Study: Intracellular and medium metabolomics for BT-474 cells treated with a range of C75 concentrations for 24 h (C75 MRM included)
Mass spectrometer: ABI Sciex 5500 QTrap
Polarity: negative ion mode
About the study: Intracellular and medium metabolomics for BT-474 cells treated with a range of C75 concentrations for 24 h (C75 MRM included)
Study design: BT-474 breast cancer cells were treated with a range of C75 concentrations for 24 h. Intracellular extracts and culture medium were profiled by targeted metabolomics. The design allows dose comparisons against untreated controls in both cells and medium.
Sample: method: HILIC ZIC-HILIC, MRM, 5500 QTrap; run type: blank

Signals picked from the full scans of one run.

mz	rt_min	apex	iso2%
227.202	1.32	1.1e4	-
269.249	1.33	7.7e3	-
255.230	1.36	5.1e4	-
253.217	1.41	1.1e4	-
78.960	2.15	2.1e2	-
93.035	2.23	1.6e2	-
87.009	2.75	3.5e2	-
73.030	2.83	5.0e5	-
88.052	2.85	5.6e4	-
78.960	2.85	2.1e2	-
59.014	2.88	7.3e5	-
87.009	2.88	2.6e3	-
78.960	2.90	1.6e2	-
78.960	3.19	2.1e2	-
147.045	3.34	1.2e3	-
78.960	3.59	1.6e2	-
78.960	3.68	1.6e2	-
78.960	3.76	2.5e2	-
147.045	3.88	5.3e2	-
78.960	3.95	3.6e2	-
78.960	3.98	1.8e2	-
78.960	4.02	2.9e2	-
78.960	4.13	3.0e2	-
147.045	4.18	8.5e2	-
78.960	4.19	3.6e2	-
147.045	4.31	8.5e2	-
78.960	4.40	5.9e2	-
78.960	4.43	2.1e2	-
408.011	4.44	2.0e2	-
78.960	4.55	5.3e2	-
78.960	4.86	4.1e2	-
78.960	4.99	2.4e2	-
78.960	5.09	5.6e2	-
78.960	5.21	3.5e2	-
408.011	5.25	9.6e1	-
88.040	5.31	9.6e3	-
78.960	5.33	4.8e2	-
408.011	5.51	3.0e2	-
78.960	5.61	6.4e2	-
78.960	5.63	1.0e3	-
78.960	5.68	5.0e2	-
78.960	5.76	2.4e2	-
78.960	5.84	4.0e2	-
78.960	5.93	2.4e2	-
78.960	6.07	6.0e2	-
120.012	6.20	2.7e4	-
88.040	6.24	7.3e3	-
78.960	6.24	5.0e2	-
128.035	6.26	1.2e3	-
78.960	6.27	8.0e2	-
88.040	6.31	3.8e3	-
128.035	6.32	1.2e3	-
79.957	6.39	1.6e3	-
88.040	6.40	6.4e3	-
128.035	6.44	1.1e3	-
88.040	6.48	7.0e3	-
78.960	6.54	7.0e2	-
78.960	6.56	5.0e2	-
88.040	6.61	7.0e3	-
408.011	6.61	5.0e2	-
88.040	6.68	6.5e3	-
102.056	6.71	1.1e4	-
78.960	6.71	9.9e2	-
115.004	6.73	1.4e4	-
73.033	6.79	1.8e4	-
88.040	6.84	6.8e3	-
87.009	6.84	1.5e3	-
88.040	6.89	5.6e3	-
99.009	6.93	5.3e3	-
120.012	7.01	8.7e2	-
71.014	7.02	1.2e4	-
128.035	7.02	9.7e2	-
88.040	7.03	4.9e3	-
120.012	7.05	2.8e4	-
79.957	7.06	1.0e3	-
115.004	7.11	3.1e4	-
88.040	7.18	5.3e3	-
120.012	7.27	7.0e2	-
88.040	7.30	5.8e3	-
78.960	7.32	8.0e2	-
115.004	7.63	3.5e4	-
71.014	7.63	1.3e4	-
78.960	7.69	7.4e2	-
408.011	8.47	6.1e1	-
111.009	9.27	3.3e4	-
173.009	9.42	4.7e3	-
156.078	12.97	4.5e2	-
131.083	13.01	6.7e3	-
